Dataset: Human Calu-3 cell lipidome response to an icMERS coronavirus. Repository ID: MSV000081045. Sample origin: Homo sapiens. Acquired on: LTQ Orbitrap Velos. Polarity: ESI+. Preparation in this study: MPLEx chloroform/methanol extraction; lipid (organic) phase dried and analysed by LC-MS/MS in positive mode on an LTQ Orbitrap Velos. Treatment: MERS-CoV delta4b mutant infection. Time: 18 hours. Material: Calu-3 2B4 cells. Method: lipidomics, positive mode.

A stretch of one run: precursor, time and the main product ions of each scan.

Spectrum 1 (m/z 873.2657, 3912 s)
(184.0195,21%)|(309.3145,16%)|(465.5163,6%)|(492.3560,5%)|(599.5651,14%)|(687.7333,11%)|(689.6525,11%)|(724.6956,6%)|
(771.4818,9%)|(772.8331,11%)|(774.6564,6%)|(784.8594,7%)|(788.7776,9%)|(799.7473,10%)|(812.0859,7%)|(812.9221,13%)|
(813.6705,100%)|(814.6296,70%)|(815.6582,14%)|(829.8581,8%)|(830.7562,8%)|(836.9412,15%)|(841.9847,7%)|(843.3426,8%)|
(854.9499,90%)|(855.8734,64%)|(856.8587,6%)|(865.9451,5%)

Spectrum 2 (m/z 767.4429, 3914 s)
(184.0490,2%)|(339.9827,22%)|(375.4014,45%)|(393.3990,100%)|(620.8229,8%)|(621.7984,3%)|(642.7712,9%)|(643.7529,2%)|
(646.8585,2%)|(647.7550,2%)|(668.8712,3%)|(669.6262,8%)|(707.5812,14%)|(708.7611,14%)|(711.4100,7%)|(723.7764,2%)|
(748.6631,8%)|(749.6754,21%)|(750.5842,33%)

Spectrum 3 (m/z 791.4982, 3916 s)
(184.0305,8%)|(321.9606,18%)|(417.5067,46%)|(434.5053,5%)|(435.5287,100%)|(605.6861,4%)|(606.6586,29%)|(645.7453,5%)|
(667.7596,6%)|(693.7894,2%)|(731.6995,2%)|(761.6745,3%)|(772.8551,6%)|(773.7813,10%)|(774.6257,14%)

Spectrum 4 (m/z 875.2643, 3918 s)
(601.6225,4%)|(689.8028,4%)|(690.7697,9%)|(691.7706,3%)|(733.6924,3%)|(814.6855,6%)|(815.7001,100%)|(816.7758,58%)|
(817.7930,2%)|(831.8657,4%)|(832.6348,4%)|(856.8199,10%)|(857.7463,10%)

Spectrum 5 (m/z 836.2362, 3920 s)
(283.0771,10%)|(355.1361,21%)|(356.1846,22%)|(357.1136,51%)|(358.2062,17%)|(359.1953,20%)|(361.3809,6%)|(389.4298,7%)|
(431.1004,6%)|(448.4755,13%)|(474.4848,25%)|(476.5071,24%)|(497.4811,6%)|(505.2692,8%)|(506.3046,5%)|(651.5193,10%)|
(653.7228,8%)|(694.8162,11%)|(695.8337,9%)|(712.9528,7%)|(748.7032,14%)|(749.9036,6%)|(776.7431,46%)|(777.7632,55%)|
(792.7041,100%)|(793.6628,42%)|(818.0077,10%)|(818.7593,13%)

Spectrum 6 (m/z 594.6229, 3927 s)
(239.2065,33%)|(267.2473,82%)|(272.2862,6%)|(295.2971,100%)|(296.1702,2%)|(300.3398,14%)|(309.3264,2%)|(310.3676,4%)|
(323.3547,64%)|(328.3723,15%)|(356.4253,8%)|(536.6464,9%)|(559.6038,2%)|(576.7182,22%)|(577.5961,14%)

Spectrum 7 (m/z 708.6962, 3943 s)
(369.2331,8%)|(563.4717,23%)|(581.6360,7%)|(585.6499,20%)|(589.6675,7%)|(593.2488,10%)|(609.9157,11%)|(611.7543,14%)|
(624.2940,9%)|(632.7255,22%)|(645.7568,7%)|(648.7329,21%)|(650.0142,12%)|(650.7337,48%)|(652.5993,24%)|(653.5827,100%)|
(663.4439,73%)|(664.4431,10%)|(667.3323,11%)|(672.8769,10%)|(673.6499,10%)|(689.9900,9%)|(690.7878,76%)|(691.7537,92%)|
(692.7324,9%)|(693.4592,20%)|(699.7239,8%)|(700.7498,7%)

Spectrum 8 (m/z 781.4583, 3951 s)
(340.0166,16%)|(389.4506,42%)|(405.8505,2%)|(407.4451,100%)|(763.7839,7%)|(764.6099,16%)

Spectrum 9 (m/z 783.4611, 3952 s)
(184.0118,3%)|(339.9892,12%)|(340.9996,5%)|(342.0828,8%)|(389.4348,22%)|(390.3980,19%)|(406.4871,2%)|(407.4538,57%)|
(408.4576,39%)|(409.4127,43%)|(599.5952,18%)|(600.6198,8%)|(658.8227,6%)|(723.5596,100%)|(724.5760,61%)|(726.5734,3%)|
(739.6223,7%)|(740.6742,5%)|(764.9179,13%)|(765.6713,17%)|(766.4861,24%)

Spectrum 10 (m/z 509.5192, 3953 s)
(111.0750,56%)|(125.0543,65%)|(135.0866,77%)|(139.0681,78%)|(149.0905,87%)|(153.1108,72%)|(163.1471,75%)|(167.1293,67%)|
(177.1693,54%)|(182.1654,55%)|(191.1478,48%)|(192.2051,50%)|(199.1909,57%)|(209.1780,100%)|(213.2249,63%)|(227.2114,50%)|
(234.2912,57%)|(237.2629,60%)|(252.3033,71%)|(265.2338,64%)|(266.2631,69%)|(275.3297,52%)|(308.3703,81%)|(314.3739,60%)|
(415.6527,52%)|(451.2189,51%)|(452.7762,64%)|(491.2068,69%)

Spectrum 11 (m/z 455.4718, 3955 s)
(95.0850,7%)|(96.0878,6%)|(97.1008,10%)|(98.1038,8%)|(103.0751,15%)|(104.0784,6%)|(109.1003,9%)|(117.0907,7%)|
(118.0945,6%)|(121.1003,6%)|(125.0962,6%)|(132.1099,5%)|(135.1168,11%)|(136.1192,8%)|(139.1113,11%)|(140.1161,6%)|
(149.1321,10%)|(150.1360,6%)|(153.1270,6%)|(154.1310,9%)|(168.1463,5%)|(201.1855,6%)|(258.2531,7%)|(300.2960,5%)|
(342.3406,7%)|(352.8694,8%)|(370.8800,6%)|(455.4750,100%)

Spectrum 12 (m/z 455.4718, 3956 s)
(135.1144,21%)|(177.2307,21%)|(192.2176,28%)|(195.1069,25%)|(209.1963,20%)|(210.2384,30%)|(216.2611,26%)|(230.2668,25%)|
(231.2607,20%)|(251.0886,24%)|(252.2650,21%)|(257.2899,42%)|(272.2786,44%)|(273.3136,49%)|(285.3470,33%)|(286.3431,75%)|
(300.3651,72%)|(301.3069,72%)|(309.1666,38%)|(315.3716,66%)|(328.4075,39%)|(329.3971,85%)|(342.4013,59%)|(371.4549,63%)|
(383.4380,24%)|(435.5062,84%)|(437.5016,100%)|(438.4640,31%)

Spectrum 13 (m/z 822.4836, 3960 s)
(183.9779,41%)|(245.0229,2%)|(297.2060,2%)|(367.2740,4%)|(440.3227,4%)|(462.4891,2%)|(493.5595,3%)|(505.5660,2%)|
(551.5239,2%)|(619.8538,2%)|(638.4290,2%)|(639.6317,4%)|(682.1224,3%)|(698.6903,2%)|(723.7675,3%)|(724.6376,3%)|
(737.6566,4%)|(762.8275,8%)|(763.6505,100%)|(765.0427,2%)|(766.5942,2%)|(779.6816,10%)|(786.7081,2%)|(804.1069,6%)|
(804.9114,10%)|(805.9625,4%)|(813.2237,3%)

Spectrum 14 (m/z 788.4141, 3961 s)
(184.0517,100%)|(185.0190,5%)|(392.4142,6%)|(393.4088,6%)|(394.4507,3%)|(421.3393,3%)|(422.3182,3%)|(448.4764,6%)|
(449.4838,4%)|(450.4073,3%)|(504.5693,3%)|(603.7156,8%)|(631.7654,3%)|(644.8720,4%)|(647.7732,83%)|(713.9733,2%)|
(726.8144,3%)|(728.7940,4%)|(729.7575,5%)|(731.0001,3%)|(738.8875,2%)|(741.7873,2%)|(745.7645,3%)|(751.8950,2%)|
(769.9761,18%)|(770.8585,13%)|(771.6171,3%)

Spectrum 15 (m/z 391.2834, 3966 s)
(71.0308,10%)|(113.0537,29%)|(148.9880,100%)|(166.9852,20%)|(261.0380,13%)|(279.1461,88%)|(373.4187,9%)

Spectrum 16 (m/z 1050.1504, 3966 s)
(268.3002,3%)|(269.3037,2%)|(296.3315,3%)|(297.3349,2%)|(507.5698,2%)|(524.5768,56%)|(525.5800,100%)|(526.5831,49%)|
(527.5863,4%)

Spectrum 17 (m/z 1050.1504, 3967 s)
(524.7918,73%)|(525.6714,100%)|(526.6057,33%)

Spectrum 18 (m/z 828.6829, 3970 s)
(183.9885,100%)|(564.6027,2%)|(687.7698,6%)|(768.9458,5%)|(770.8243,2%)|(809.9304,4%)|(810.9231,8%)|(811.7133,3%)

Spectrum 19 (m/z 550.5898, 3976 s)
(95.0854,9%)|(97.1009,7%)|(109.1010,6%)|(123.1167,6%)|(228.2326,10%)|(242.2481,100%)|(270.2789,13%)|(284.2946,48%)|
(292.2997,5%)|(293.3041,6%)|(294.3154,49%)|(296.3310,64%)|(297.3336,6%)|(298.2737,8%)|(298.3098,17%)|(300.3266,9%)|
(312.3270,6%)|(326.3418,15%)|(340.3575,12%)|(531.5692,9%)|(532.5828,42%)

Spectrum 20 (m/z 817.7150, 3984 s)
(183.9981,100%)|(184.9845,5%)|(693.6840,4%)|(745.8082,2%)|(757.8874,3%)|(799.8077,20%)

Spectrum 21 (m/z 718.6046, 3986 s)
(184.0732,100%)|(524.5753,20%)

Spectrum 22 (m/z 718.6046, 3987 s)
(184.0617,6%)|(524.7036,100%)|(525.3759,4%)|(577.6901,3%)|(699.8970,3%)|(700.8599,10%)|(701.7715,4%)

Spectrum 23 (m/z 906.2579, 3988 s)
(124.9997,2%)|(147.0656,13%)|(149.0448,40%)|(167.0555,5%)|(184.0733,73%)|(185.0770,8%)|(207.0324,13%)|(209.0119,2%)|
(221.0844,72%)|(225.0430,33%)|(239.0950,22%)|(266.9990,13%)|(281.0511,53%)|(285.0095,25%)|(295.1031,4%)|(299.0616,33%)|
(324.9871,2%)|(326.9651,5%)|(341.0175,82%)|(344.9771,7%)|(355.0700,100%)|(359.0285,57%)|(400.9843,18%)|(415.0366,19%)|
(418.9945,5%)|(429.0882,34%)|(475.0034,5%)|(489.0569,3%)

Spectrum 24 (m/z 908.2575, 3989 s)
(147.0658,19%)|(149.0448,60%)|(184.0732,23%)|(207.0323,17%)|(221.0843,100%)|(223.0810,17%)|(225.0430,50%)|(239.0950,28%)|
(266.9988,19%)|(281.0511,52%)|(282.0520,19%)|(283.0481,18%)|(285.0099,31%)|(299.0617,42%)|(300.0626,16%)|(341.0175,82%)|
(342.0181,29%)|(343.0159,46%)|(355.0701,96%)|(356.0696,43%)|(357.0675,52%)|(359.0283,59%)|(360.0287,23%)|(361.0259,31%)|
(400.9839,16%)|(429.0878,20%)|(430.0882,16%)|(431.0868,22%)

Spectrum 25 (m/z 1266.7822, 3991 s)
(444.5378,19%)|(490.5702,14%)|(505.2016,17%)|(573.9761,22%)|(581.5624,19%)|(629.5722,68%)|(656.7457,24%)|(678.2512,15%)|
(684.6622,30%)|(685.5609,34%)|(707.4854,14%)|(785.7256,14%)|(825.8798,18%)|(832.2968,26%)|(977.3484,44%)|(982.0653,15%)|
(1027.5396,23%)|(1079.1227,13%)|(1080.1262,14%)|(1081.9299,19%)|(1100.2804,17%)|(1109.0625,18%)|(1181.1165,14%)|(1187.0743,21%)|
(1209.2885,17%)|(1249.4502,100%)|(1250.1915,77%)|(1251.0087,40%)

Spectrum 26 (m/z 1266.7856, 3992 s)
(469.2805,14%)|(541.5704,19%)|(557.5828,25%)|(586.7101,15%)|(628.6725,23%)|(629.8608,13%)|(630.5308,19%)|(656.5074,25%)|
(658.7568,21%)|(681.5316,13%)|(688.5782,14%)|(873.2836,17%)|(957.2101,12%)|(967.9540,15%)|(992.9577,21%)|(1087.9926,13%)|
(1092.0825,13%)|(1107.0948,30%)|(1151.1458,15%)|(1167.5203,21%)|(1193.5806,20%)|(1205.8550,53%)|(1208.3490,17%)|(1220.9749,18%)|
(1222.7745,13%)|(1229.7598,22%)|(1248.1692,100%)|(1249.0170,54%)

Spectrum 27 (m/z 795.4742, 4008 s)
(184.1114,6%)|(235.2024,3%)|(279.3204,2%)|(340.0955,16%)|(403.4768,44%)|(421.3954,100%)|(496.4661,3%)|(497.4684,3%)|
(513.4165,2%)|(538.7083,3%)|(627.7806,3%)|(649.8184,3%)|(654.7403,2%)|(670.8636,6%)|(671.9450,4%)|(697.5023,3%)|
(704.3844,3%)|(735.7018,44%)|(736.7376,22%)|(737.7686,4%)|(739.0273,7%)|(739.8704,8%)|(760.0363,6%)|(760.9771,3%)|
(776.9246,12%)|(777.9340,22%)|(778.7034,24%)

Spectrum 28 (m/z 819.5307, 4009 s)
(95.0849,2%)|(124.9995,6%)|(184.0733,100%)|(185.0770,18%)|(186.0774,5%)|(298.3737,2%)|(322.0131,4%)|(352.9613,2%)|
(559.5319,2%)

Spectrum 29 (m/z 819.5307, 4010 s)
(183.9558,39%)|(185.0713,11%)|(186.1257,3%)|(251.2170,3%)|(268.3042,4%)|(321.9750,19%)|(371.0262,3%)|(445.5156,67%)|
(463.4952,100%)|(464.1115,7%)|(479.5789,2%)|(564.9366,4%)|(634.6554,20%)|(673.6863,5%)|(678.7968,6%)|(695.8322,3%)|
(721.6844,5%)|(734.6183,3%)|(747.4937,3%)|(759.6452,10%)|(760.7068,7%)|(763.7358,3%)|(774.8486,4%)|(783.8418,5%)|
(799.9171,3%)|(800.9348,12%)|(801.8677,25%)|(802.4877,19%)

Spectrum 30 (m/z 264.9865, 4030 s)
(95.0852,3%)|(97.1008,3%)|(109.1009,3%)|(135.1170,3%)|(149.1325,2%)|(221.9930,3%)|(222.9768,100%)|(223.9781,75%)|
(224.9789,16%)|(247.2422,9%)|(264.9871,82%)

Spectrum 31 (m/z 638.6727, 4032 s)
(201.1313,6%)|(268.3181,10%)|(269.2603,13%)|(283.3561,3%)|(287.3271,3%)|(368.4101,2%)|(369.3740,2%)|(370.4076,2%)|
(579.5358,2%)|(580.5273,2%)|(582.3478,4%)|(585.6683,2%)|(592.7499,3%)|(602.7244,6%)|(603.7168,6%)|(620.7018,100%)|
(621.6343,22%)

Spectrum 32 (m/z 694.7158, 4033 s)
(107.1482,47%)|(123.0400,46%)|(181.8616,52%)|(229.9928,51%)|(235.2092,46%)|(309.2794,83%)|(333.7861,51%)|(408.9706,50%)|
(435.2769,52%)|(613.1167,61%)|(650.2399,53%)|(676.7419,100%)|(684.2676,43%)|(684.3385,49%)

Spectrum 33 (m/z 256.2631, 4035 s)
(102.0673,5%)|(112.0992,5%)|(116.0189,4%)|(136.1351,3%)|(137.9953,4%)|(140.0524,5%)|(173.1800,8%)|(180.0841,19%)|
(181.1223,13%)|(194.2003,9%)|(196.2104,25%)|(197.1411,18%)|(198.0853,11%)|(200.2286,13%)|(202.1608,3%)|(203.0956,5%)|
(211.2037,10%)|(213.1495,8%)|(214.2125,19%)|(215.2248,6%)|(220.0842,13%)|(221.1071,16%)|(221.9815,4%)|(225.1455,6%)|
(228.2491,15%)|(238.1080,100%)|(239.1875,90%)|(240.1160,3%)

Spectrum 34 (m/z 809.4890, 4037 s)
(340.0380,16%)|(417.4787,50%)|(435.4824,100%)|(749.7460,2%)|(791.0877,2%)|(791.9550,6%)|(792.5720,12%)

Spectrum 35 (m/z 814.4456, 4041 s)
(184.0957,15%)|(207.9545,3%)|(339.3397,16%)|(364.2483,11%)|(390.3723,3%)|(392.3624,45%)|(395.4318,4%)|(418.8103,3%)|
(419.5136,3%)|(420.4051,19%)|(423.3716,18%)|(437.4744,7%)|(438.4703,3%)|(448.4622,12%)|(451.5368,4%)|(474.4435,6%)|
(475.4989,4%)|(476.4359,100%)|(628.6766,3%)|(629.6964,5%)|(673.7972,5%)|(686.8096,2%)|(754.8046,5%)|(755.7648,6%)|
(756.6594,3%)|(795.8500,17%)|(796.8090,36%)|(797.8218,5%)

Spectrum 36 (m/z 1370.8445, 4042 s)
(323.1687,30%)|(585.7181,32%)|(662.2070,49%)|(707.7457,29%)|(757.9611,37%)|(764.7500,25%)|(767.6796,27%)|(783.6953,62%)|
(1029.8748,54%)|(1061.9625,27%)|(1076.1539,28%)|(1077.8523,51%)|(1078.5123,25%)|(1106.0219,41%)|(1144.1359,35%)|(1157.7687,30%)|
(1166.2825,29%)|(1184.0587,52%)|(1222.1433,37%)|(1231.1998,42%)|(1239.2412,33%)|(1310.5936,44%)|(1311.2310,100%)|(1312.3127,43%)|
(1313.0295,36%)|(1351.7883,36%)|(1353.1600,65%)|(1354.1967,33%)

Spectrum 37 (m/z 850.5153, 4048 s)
(97.1003,4%)|(146.9818,34%)|(159.1385,3%)|(184.0732,100%)|(186.0732,3%)|(240.8877,3%)|(400.9986,10%)|(417.9897,4%)|
(463.2181,3%)|(632.0793,4%)|(642.0034,3%)|(645.6154,21%)|(667.5967,15%)|(674.9598,5%)|(791.5912,47%)

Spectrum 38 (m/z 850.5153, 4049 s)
(183.9934,3%)|(409.4881,3%)|(437.3958,3%)|(521.6447,2%)|(576.7164,3%)|(577.7283,2%)|(645.8571,2%)|(667.7094,4%)|
(768.8027,4%)|(790.6864,3%)|(791.7597,100%)|(794.9739,2%)|(807.4596,3%)|(815.8275,3%)|(832.1196,6%)|(832.9211,10%)|
(833.8760,2%)

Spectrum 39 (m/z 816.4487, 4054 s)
(184.0178,100%)|(184.9862,9%)|(393.4505,4%)|(477.4559,11%)|(478.5131,7%)|(495.4740,4%)|(517.6640,3%)|(533.6087,3%)|
(545.6440,6%)|(559.5346,4%)|(560.4388,5%)|(626.5244,3%)|(631.7120,6%)|(645.2245,5%)|(647.7103,4%)|(675.7568,64%)|
(676.7910,4%)|(755.8254,4%)|(756.7667,14%)|(757.6581,18%)|(758.7557,4%)|(760.7723,3%)|(780.9286,4%)|(784.0128,3%)|
(797.9305,31%)|(798.9952,57%)|(799.7600,26%)|(800.7441,7%)

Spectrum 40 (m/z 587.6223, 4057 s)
(319.3932,7%)|(361.4019,8%)|(457.5337,7%)|(527.5625,11%)|(529.4843,12%)|(537.7485,9%)|(541.5795,7%)|(551.9020,9%)|
(569.5536,100%)|(570.6565,46%)

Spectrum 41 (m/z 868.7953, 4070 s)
(146.9813,20%)|(168.2194,4%)|(184.0732,100%)|(207.9991,17%)|(214.8222,4%)|(214.8343,5%)|(224.9696,5%)|(273.8372,4%)|
(331.1277,5%)|(483.7364,4%)|(534.5955,7%)|(591.6517,4%)|(600.5137,10%)|(617.5285,10%)|(658.0395,5%)|(661.6192,5%)|
(671.3506,6%)|(685.6663,40%)|(809.6566,21%)|(810.5490,23%)

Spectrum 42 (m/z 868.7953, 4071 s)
(184.0679,7%)|(207.9786,4%)|(427.3961,10%)|(441.5040,5%)|(451.4562,4%)|(455.4299,7%)|(595.6896,6%)|(683.7546,7%)|
(685.8292,4%)|(693.8294,3%)|(705.8182,9%)|(721.8896,4%)|(735.9695,3%)|(744.8838,5%)|(745.8694,4%)|(763.8597,3%)|
(783.6423,28%)|(791.8890,4%)|(808.8353,16%)|(809.7406,100%)|(810.6333,55%)|(811.5825,11%)|(819.7599,3%)|(834.1646,6%)|
(850.0176,4%)|(850.9496,39%)|(851.8461,17%)|(859.3829,3%)

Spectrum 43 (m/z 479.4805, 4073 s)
(123.1259,6%)|(125.1389,6%)|(137.0514,4%)|(139.1050,5%)|(223.2462,10%)|(227.1055,6%)|(251.2382,4%)|(255.2460,9%)|
(267.2044,4%)|(293.2644,5%)|(309.3747,5%)|(311.2422,4%)|(323.4008,5%)|(389.3936,8%)|(405.4116,18%)|(406.2600,8%)|
(407.4398,11%)|(408.4379,5%)|(419.3589,6%)|(421.3523,13%)|(425.4594,100%)|(433.4618,6%)|(437.3780,6%)|(443.4942,10%)|
(461.4762,64%)|(462.3811,18%)|(463.4124,9%)|(473.4117,5%)

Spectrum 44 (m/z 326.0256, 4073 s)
(223.9783,3%)|(224.9790,34%)|(266.0055,43%)|(266.9895,100%)

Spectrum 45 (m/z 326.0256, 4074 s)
(85.1047,4%)|(95.0981,7%)|(163.2025,4%)|(169.0525,11%)|(170.0785,3%)|(183.2077,16%)|(193.0523,3%)|(196.1124,6%)|
(197.1780,9%)|(199.2222,9%)|(223.1069,4%)|(226.1786,4%)|(238.1969,6%)|(244.1239,6%)|(247.3069,4%)|(251.1371,16%)|
(252.1815,4%)|(265.2976,11%)|(266.0201,100%)|(267.0990,43%)|(268.2495,30%)|(271.3156,9%)|(280.2648,9%)|(283.1537,5%)|
(284.3001,8%)|(285.2072,9%)|(294.3566,4%)|(309.2952,37%)

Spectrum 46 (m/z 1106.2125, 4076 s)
(297.0826,2%)|(536.3700,2%)|(553.0508,94%)|(553.7387,100%)|(554.4555,28%)

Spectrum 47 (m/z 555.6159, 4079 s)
(296.4858,12%)|(297.4760,28%)|(298.4794,16%)|(536.8050,100%)

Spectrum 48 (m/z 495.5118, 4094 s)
(135.0886,14%)|(149.1221,16%)|(167.1550,10%)|(181.2057,13%)|(209.2315,11%)|(215.2212,18%)|(223.2515,12%)|(229.2040,16%)|
(243.2498,18%)|(265.1655,14%)|(271.2792,27%)|(279.3436,14%)|(285.2855,33%)|(299.3293,44%)|(307.3770,15%)|(313.3653,43%)|
(327.3891,50%)|(355.3963,48%)|(369.4280,42%)|(383.4461,54%)|(397.4594,37%)|(405.4674,15%)|(411.4810,32%)|(425.5199,23%)|
(439.2981,100%)|(440.2977,17%)|(477.5048,30%)|(478.5356,20%)

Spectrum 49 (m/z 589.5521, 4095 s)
(193.1636,7%)|(239.2001,4%)|(265.2753,7%)|(279.3135,5%)|(307.3449,4%)|(393.3939,5%)|(435.3954,5%)|(457.6751,5%)|
(458.9893,4%)|(473.7043,4%)|(475.4450,5%)|(489.4955,8%)|(491.5964,5%)|(493.6685,4%)|(499.4525,6%)|(513.1926,4%)|
(515.3788,10%)|(529.5143,19%)|(531.4934,13%)|(532.4390,8%)|(543.5552,4%)|(547.7376,4%)|(553.6676,9%)|(561.7349,8%)|
(571.0011,11%)|(571.6353,100%)|(572.6926,36%)|(573.6718,8%)

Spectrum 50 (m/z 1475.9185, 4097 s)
(601.6282,34%)|(603.9026,11%)|(605.6235,8%)|(833.8608,12%)|(849.4668,8%)|(854.6470,9%)|(855.8533,13%)|(857.5768,24%)|
(870.5173,12%)|(871.7109,15%)|(873.6190,50%)|(874.6156,19%)|(875.5627,100%)|(876.4285,12%)|(881.5264,17%)|(882.6893,9%)|
(883.7185,42%)|(885.6371,14%)|(894.0656,9%)|(901.7299,26%)|(985.1414,13%)|(1121.3572,17%)|(1193.9513,9%)|(1293.8905,20%)|
(1404.1359,10%)|(1405.6184,10%)|(1457.4949,21%)|(1458.1940,32%)

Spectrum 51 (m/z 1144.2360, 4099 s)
(417.2992,4%)|(436.4610,3%)|(487.4739,8%)|(504.4694,4%)|(531.8466,4%)|(533.4941,5%)|(552.6215,45%)|(557.5172,4%)|
(580.3486,2%)|(591.6989,5%)|(592.7395,100%)|(593.6007,4%)|(681.7450,4%)|(752.6213,3%)|(788.1524,3%)|(892.6432,3%)|
(910.6275,3%)|(914.6940,4%)|(938.1129,4%)|(966.6567,3%)|(1000.6050,3%)|(1056.8857,3%)|(1081.8713,3%)|(1084.0704,13%)|
(1099.1278,3%)|(1126.0453,17%)|(1127.1040,10%)|(1129.0818,2%)
